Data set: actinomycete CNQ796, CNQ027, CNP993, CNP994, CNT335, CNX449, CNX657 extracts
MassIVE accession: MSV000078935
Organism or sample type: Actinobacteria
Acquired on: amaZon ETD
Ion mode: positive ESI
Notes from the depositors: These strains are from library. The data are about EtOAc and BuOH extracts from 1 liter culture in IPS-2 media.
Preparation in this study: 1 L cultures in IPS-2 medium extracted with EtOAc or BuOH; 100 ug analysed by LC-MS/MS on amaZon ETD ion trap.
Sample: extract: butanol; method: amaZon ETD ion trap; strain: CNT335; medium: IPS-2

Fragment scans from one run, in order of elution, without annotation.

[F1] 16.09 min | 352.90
[279.26,4]
[309.37,9]
[310.25,4]
[329.32,100]
[329.55,16]
[330.31,27]
[330.55,5]
[331.58,4]
[331.77,5]
[333.25,5]
[334.09,14]
[335.15,5]
[336.16,8]

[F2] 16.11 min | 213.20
[113.63,28]
[117.38,30]
[155.13,54]
[168.50,26]
[173.17,61]
[177.32,69]
[184.15,42]
[185.26,25]
[194.15,33]
[195.34,62]
[196.17,54]
[197.36,100]
[205.62,25]
[213.13,71]

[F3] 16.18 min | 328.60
[216.26,26]
[255.14,26]
[283.09,30]
[293.16,26]
[295.88,30]
[298.03,26]
[299.27,29]
[307.16,32]
[309.18,43]
[310.04,43]
[311.01,100]
[311.28,24]
[312.10,46]
[313.29,60]

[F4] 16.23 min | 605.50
[473.26,30]
[514.51,25]
[519.63,25]
[560.91,30]
[562.24,25]
[564.25,25]
[567.73,26]
[586.19,58]
[587.22,100]
[588.07,26]
[589.32,35]
[589.52,30]
[594.77,32]
[597.53,28]

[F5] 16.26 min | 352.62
[307.15,10]
[308.18,7]
[309.17,6]
[310.26,7]
[329.38,100]
[329.64,14]
[330.33,29]
[330.89,8]
[333.13,10]
[334.05,17]
[335.28,11]
[336.21,7]
[338.44,5]
[342.58,7]

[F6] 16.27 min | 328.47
[175.14,33]
[281.26,46]
[282.13,58]
[283.22,60]
[286.15,34]
[293.31,33]
[296.12,43]
[299.20,40]
[304.92,70]
[309.22,89]
[309.47,33]
[310.14,100]
[311.20,100]
[321.76,36]

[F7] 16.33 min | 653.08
[452.23,31]
[503.01,39]
[538.30,54]
[599.22,37]
[606.47,35]
[621.92,29]
[633.27,94]
[634.26,47]
[635.60,65]
[635.78,35]
[636.30,100]
[637.28,38]
[642.39,48]
[642.99,42]

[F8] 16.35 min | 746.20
[547.82,47]
[548.29,52]
[591.42,65]
[661.55,62]
[662.20,52]
[662.84,100]
[663.61,51]
[676.41,50]
[677.54,86]
[709.06,64]
[729.47,72]
[733.21,48]
[735.30,43]
[737.76,47]

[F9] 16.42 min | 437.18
[357.43,33]
[362.15,38]
[394.18,31]
[402.51,42]
[417.25,38]
[418.11,86]
[419.21,65]
[419.74,45]
[420.20,49]
[421.16,100]
[423.51,33]
[425.51,30]
[426.58,31]
[427.57,30]

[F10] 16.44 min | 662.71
[314.18,24]
[495.30,47]
[496.32,31]
[551.40,100]
[552.45,26]
[607.43,74]
[608.53,33]
[626.45,59]
[627.43,35]
[644.35,91]
[644.65,25]
[645.33,69]
[646.29,19]
[651.27,17]

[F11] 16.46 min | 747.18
[509.26,55]
[547.79,70]
[548.50,52]
[554.76,57]
[555.26,97]
[661.53,64]
[677.58,86]
[678.57,35]
[680.81,36]
[692.59,36]
[728.48,100]
[728.87,85]
[730.64,38]
[737.59,74]

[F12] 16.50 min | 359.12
[270.28,73]
[271.19,20]
[297.20,22]
[300.08,29]
[313.16,20]
[314.20,31]
[330.10,25]
[332.15,20]
[337.02,20]
[339.73,20]
[340.28,52]
[341.22,100]
[342.16,42]
[352.58,39]

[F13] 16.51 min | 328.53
[185.30,29]
[268.01,32]
[283.11,43]
[284.19,30]
[286.99,48]
[288.76,90]
[304.83,41]
[309.20,49]
[310.25,38]
[311.16,100]
[312.17,34]
[313.22,54]
[318.71,71]
[319.13,52]

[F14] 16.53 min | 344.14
[227.08,26]
[282.42,34]
[284.37,56]
[285.20,23]
[291.88,24]
[299.16,53]
[321.89,34]
[323.78,25]
[324.40,24]
[325.31,60]
[326.15,49]
[327.20,100]
[327.39,29]
[328.82,29]

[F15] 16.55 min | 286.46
[107.73,24]
[215.37,25]
[241.21,41]
[243.72,32]
[246.06,43]
[264.04,26]
[265.20,51]
[267.13,50]
[268.18,72]
[268.80,30]
[269.24,37]
[270.19,100]
[273.88,33]
[275.01,59]

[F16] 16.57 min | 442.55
[310.20,31]
[312.27,36]
[327.37,32]
[382.38,44]
[388.16,33]
[395.28,34]
[420.26,37]
[423.31,78]
[424.18,100]
[424.46,38]
[425.26,70]
[426.22,69]
[433.27,38]
[433.73,32]

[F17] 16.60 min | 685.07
[568.27,13]
[593.26,16]
[620.18,17]
[641.37,100]
[642.31,27]
[653.26,10]
[665.22,31]
[665.61,13]
[666.32,16]
[667.25,12]
[668.57,17]
[669.42,11]
[674.76,17]
[676.63,11]

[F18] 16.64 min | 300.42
[233.38,45]
[240.34,47]
[255.12,49]
[258.05,49]
[263.37,69]
[269.48,89]
[271.17,54]
[281.14,97]
[281.48,65]
[282.19,96]
[282.73,100]
[283.16,97]
[285.11,69]
[293.70,47]

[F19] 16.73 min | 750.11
[354.13,38]
[548.26,41]
[564.51,36]
[618.21,43]
[649.76,40]
[662.26,90]
[670.18,47]
[692.79,36]
[707.88,44]
[713.28,46]
[730.82,39]
[731.37,54]
[739.45,53]
[740.68,100]

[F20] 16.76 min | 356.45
[309.25,61]
[311.25,56]
[313.18,45]
[323.63,48]
[325.16,56]
[329.99,44]
[336.96,66]
[337.41,45]
[338.20,70]
[339.20,100]
[340.09,45]
[346.72,64]
[348.81,72]
[349.28,65]

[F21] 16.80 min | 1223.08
[716.04,3]
[858.05,2]
[878.09,16]
[879.09,2]
[1040.09,47]
[1040.36,6]
[1041.09,7]
[1222.92,100]
[1223.17,49]

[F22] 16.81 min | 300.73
[107.51,53]
[215.25,40]
[228.25,44]
[255.21,77]
[258.03,81]
[276.54,46]
[281.20,53]
[281.44,50]
[282.02,62]
[282.35,35]
[283.23,91]
[284.06,100]
[291.52,90]
[299.01,42]

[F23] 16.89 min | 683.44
[406.32,9]
[453.13,8]
[549.76,10]
[641.31,100]
[641.56,14]
[642.31,34]
[651.19,11]
[663.46,10]
[664.36,14]
[665.30,18]
[665.93,11]
[667.28,10]
[673.73,9]
[674.79,11]

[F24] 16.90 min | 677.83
[515.19,55]
[567.39,64]
[604.33,41]
[641.52,38]
[642.34,32]
[656.38,54]
[658.14,35]
[659.31,92]
[660.24,100]
[660.63,55]
[661.43,59]
[667.38,30]
[668.54,31]
[669.21,30]

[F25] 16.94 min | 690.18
[478.13,44]
[573.14,51]
[574.16,46]
[616.76,53]
[643.28,48]
[644.38,51]
[645.37,58]
[653.10,52]
[661.26,75]
[670.33,66]
[671.34,100]
[671.63,62]
[672.39,65]
[679.15,59]

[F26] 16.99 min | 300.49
[216.38,22]
[236.24,43]
[255.12,42]
[258.09,28]
[267.25,23]
[269.63,25]
[275.83,45]
[281.22,87]
[282.17,68]
[283.17,100]
[283.74,33]
[285.43,24]
[291.18,52]
[300.54,45]

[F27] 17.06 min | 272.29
[148.13,34]
[175.32,34]
[225.33,52]
[228.14,53]
[229.26,59]
[230.88,28]
[253.26,91]
[254.18,39]
[255.17,100]
[256.25,83]
[256.43,35]
[260.01,46]
[262.75,70]
[263.31,86]

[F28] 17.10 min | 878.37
[746.51,32]
[759.25,40]
[764.43,60]
[812.38,52]
[817.62,40]
[825.38,39]
[831.76,39]
[834.48,43]
[840.18,48]
[840.98,45]
[843.94,60]
[849.45,57]
[858.22,73]
[859.48,100]

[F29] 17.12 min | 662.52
[314.17,22]
[461.26,15]
[495.31,37]
[496.31,14]
[551.40,58]
[552.37,14]
[607.39,42]
[608.43,14]
[626.34,61]
[627.35,31]
[644.38,100]
[644.65,25]
[645.37,44]
[646.29,17]

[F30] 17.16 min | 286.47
[107.66,32]
[117.63,47]
[173.21,39]
[173.63,44]
[205.34,35]
[240.17,35]
[241.26,50]
[266.28,37]
[267.22,100]
[269.06,51]
[270.10,96]
[270.31,32]
[276.70,41]
[277.16,31]

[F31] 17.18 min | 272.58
[170.33,65]
[202.25,40]
[203.13,37]
[229.13,45]
[230.23,37]
[246.07,56]
[253.28,95]
[253.83,63]
[254.24,47]
[255.17,48]
[255.73,70]
[256.22,100]
[262.13,55]
[262.82,80]

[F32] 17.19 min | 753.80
[398.26,22]
[512.33,16]
[554.76,100]
[555.28,47]
[555.68,14]
[589.29,15]
[676.53,12]
[734.22,13]
[735.37,21]
[735.96,13]
[736.49,17]
[744.56,15]
[744.97,18]
[745.51,17]

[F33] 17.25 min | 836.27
[594.27,49]
[720.58,56]
[743.20,65]
[768.01,83]
[799.06,77]
[799.68,52]
[800.75,46]
[801.57,68]
[815.81,100]
[816.38,52]
[816.71,46]
[817.82,66]
[819.45,78]
[819.86,58]

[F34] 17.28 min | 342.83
[282.40,61]
[284.31,69]
[295.46,32]
[297.19,62]
[300.15,43]
[301.10,43]
[310.25,48]
[323.21,70]
[324.12,43]
[325.12,100]
[325.99,65]
[326.41,33]
[327.26,59]
[336.25,37]

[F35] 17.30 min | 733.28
[491.76,28]
[540.80,82]
[547.80,100]
[554.83,30]
[567.25,28]
[578.26,28]
[713.36,44]
[714.45,28]
[714.75,34]
[716.47,43]
[717.25,38]
[722.97,36]
[723.62,35]
[724.88,31]

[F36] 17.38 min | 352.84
[309.32,4]
[310.32,5]
[329.34,100]
[329.58,17]
[330.34,22]
[330.96,9]
[331.44,11]
[331.93,5]
[333.16,9]
[334.12,6]
[336.01,5]
[336.29,4]
[336.73,5]
[342.68,5]

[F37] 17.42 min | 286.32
[121.39,56]
[173.29,41]
[215.36,57]
[229.22,35]
[241.24,78]
[243.15,46]
[244.05,47]
[263.96,41]
[265.31,36]
[267.41,100]
[268.79,49]
[269.23,39]
[270.16,62]
[279.01,44]

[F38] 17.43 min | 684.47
[567.25,9]
[568.20,8]
[569.32,10]
[641.36,100]
[641.64,14]
[642.32,54]
[643.37,9]
[647.37,6]
[664.33,7]
[665.24,9]
[666.50,8]
[667.43,16]
[668.06,6]
[676.63,6]

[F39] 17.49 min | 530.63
[455.22,44]
[485.17,34]
[488.15,35]
[497.13,57]
[498.26,36]
[505.49,50]
[511.31,95]
[512.27,64]
[513.29,64]
[515.27,38]
[515.82,37]
[519.42,100]
[521.70,64]
[522.61,33]

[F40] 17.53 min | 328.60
[283.22,99]
[284.26,41]
[297.37,65]
[300.21,38]
[305.00,38]
[306.89,98]
[308.13,42]
[309.21,100]
[310.18,79]
[311.11,94]
[312.15,86]
[313.39,80]
[318.68,53]
[321.26,43]

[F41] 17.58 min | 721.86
[558.25,33]
[631.28,43]
[635.38,63]
[673.50,47]
[680.01,40]
[702.35,61]
[703.24,43]
[704.50,80]
[705.48,100]
[706.56,63]
[707.59,30]
[711.15,51]
[711.85,38]
[715.38,32]

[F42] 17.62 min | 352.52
[273.06,4]
[305.76,4]
[308.06,6]
[314.69,8]
[319.63,5]
[329.35,100]
[329.57,30]
[330.34,32]
[333.20,10]
[334.10,10]
[335.36,10]
[336.13,11]
[342.14,5]

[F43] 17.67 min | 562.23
[381.24,28]
[421.32,30]
[445.19,37]
[501.38,25]
[506.39,30]
[524.81,35]
[530.29,45]
[539.56,31]
[542.30,28]
[543.31,58]
[544.18,41]
[545.18,100]
[546.22,54]
[546.60,38]

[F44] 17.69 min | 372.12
[288.19,23]
[310.37,100]
[311.30,34]
[312.40,62]
[313.43,37]
[335.02,58]
[336.08,25]
[337.16,32]
[348.26,20]
[352.39,19]
[353.16,75]
[354.27,63]
[355.10,80]
[362.48,19]

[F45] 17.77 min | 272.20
[168.76,25]
[193.38,28]
[226.26,23]
[227.38,40]
[244.26,31]
[250.91,39]
[253.16,65]
[253.82,43]
[254.34,34]
[255.06,33]
[256.23,36]
[257.01,29]
[262.72,66]
[263.35,100]

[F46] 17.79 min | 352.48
[189.38,4]
[307.19,6]
[314.68,5]
[315.13,6]
[329.37,100]
[329.67,16]
[330.36,34]
[333.24,7]
[334.01,7]
[335.11,7]
[342.15,10]

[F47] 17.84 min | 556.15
[439.39,43]
[441.25,48]
[523.13,48]
[525.79,44]
[531.90,77]
[536.30,55]
[537.25,60]
[537.57,79]
[538.36,100]
[538.72,59]
[539.32,51]
[539.60,49]
[540.31,44]
[541.28,45]

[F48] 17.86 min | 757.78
[534.41,50]
[603.26,57]
[628.13,39]
[676.51,47]
[702.43,43]
[711.51,49]
[731.68,55]
[734.88,55]
[737.70,44]
[739.36,84]
[740.49,43]
[740.94,49]
[743.74,100]
[748.88,38]

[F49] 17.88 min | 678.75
[537.49,43]
[587.76,41]
[589.26,38]
[606.03,49]
[636.34,38]
[637.38,40]
[643.52,65]
[649.29,40]
[650.38,100]
[659.42,55]
[660.35,74]
[661.31,60]
[662.39,62]
[664.63,60]

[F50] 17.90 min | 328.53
[259.01,25]
[281.57,28]
[284.24,22]
[293.11,22]
[304.83,32]
[306.04,61]
[306.92,28]
[309.12,38]
[310.20,31]
[311.26,100]
[312.29,74]
[317.72,48]
[318.73,37]
[319.88,45]

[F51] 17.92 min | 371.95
[310.44,75]
[312.40,65]
[334.10,100]
[334.56,17]
[335.11,34]
[336.06,42]
[337.14,19]
[338.27,18]
[352.13,75]
[353.10,18]
[354.15,30]
[354.45,16]
[355.15,67]
[356.01,16]

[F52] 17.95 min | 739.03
[482.33,25]
[532.25,21]
[533.51,20]
[540.70,20]
[547.79,72]
[548.34,52]
[554.78,100]
[555.28,91]
[702.16,19]
[721.96,22]
[722.30,22]
[729.52,40]
[730.03,34]
[730.55,45]

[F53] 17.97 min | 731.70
[540.78,35]
[547.80,100]
[548.26,56]
[633.13,24]
[671.68,23]
[695.21,27]
[697.59,29]
[700.78,28]
[712.31,30]
[713.33,34]
[714.40,30]
[719.88,25]
[722.96,81]
[723.43,26]

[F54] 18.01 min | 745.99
[398.49,26]
[547.80,71]
[548.32,38]
[554.82,100]
[555.27,93]
[661.51,37]
[663.33,28]
[727.42,30]
[728.42,25]
[729.57,24]
[736.37,24]
[737.00,29]
[737.46,48]
[737.93,25]

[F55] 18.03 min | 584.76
[452.22,43]
[470.15,48]
[509.28,35]
[539.19,35]
[547.26,43]
[548.13,37]
[549.12,76]
[553.25,45]
[555.26,39]
[565.15,100]
[565.61,38]
[566.25,72]
[566.77,57]
[567.29,68]

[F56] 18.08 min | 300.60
[120.63,32]
[198.26,29]
[225.38,41]
[239.13,49]
[255.27,60]
[256.13,30]
[263.27,30]
[265.63,35]
[269.35,28]
[279.76,35]
[281.19,100]
[281.94,48]
[282.66,30]
[283.20,55]

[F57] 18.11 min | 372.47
[310.39,85]
[311.50,32]
[312.34,66]
[313.36,39]
[335.19,36]
[336.09,52]
[337.10,38]
[348.67,28]
[353.02,35]
[354.28,93]
[355.22,100]
[355.71,38]
[356.18,35]
[364.84,30]

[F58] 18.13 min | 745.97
[382.35,31]
[509.29,18]
[546.31,19]
[547.78,54]
[554.79,100]
[555.28,54]
[555.82,20]
[662.60,19]
[664.41,19]
[677.49,23]
[726.44,21]
[727.30,16]
[729.52,31]
[737.43,20]

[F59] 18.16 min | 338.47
[121.51,9]
[167.36,9]
[205.30,9]
[296.31,10]
[303.36,81]
[303.60,19]
[304.38,14]
[314.13,11]
[319.21,15]
[320.22,18]
[321.35,100]
[321.57,14]
[322.32,15]
[322.51,10]

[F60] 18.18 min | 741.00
[299.10,33]
[547.72,53]
[548.22,72]
[555.34,100]
[581.83,35]
[661.76,44]
[703.02,31]
[721.46,51]
[722.43,41]
[723.41,42]
[725.35,34]
[730.07,69]
[730.49,67]
[730.97,41]
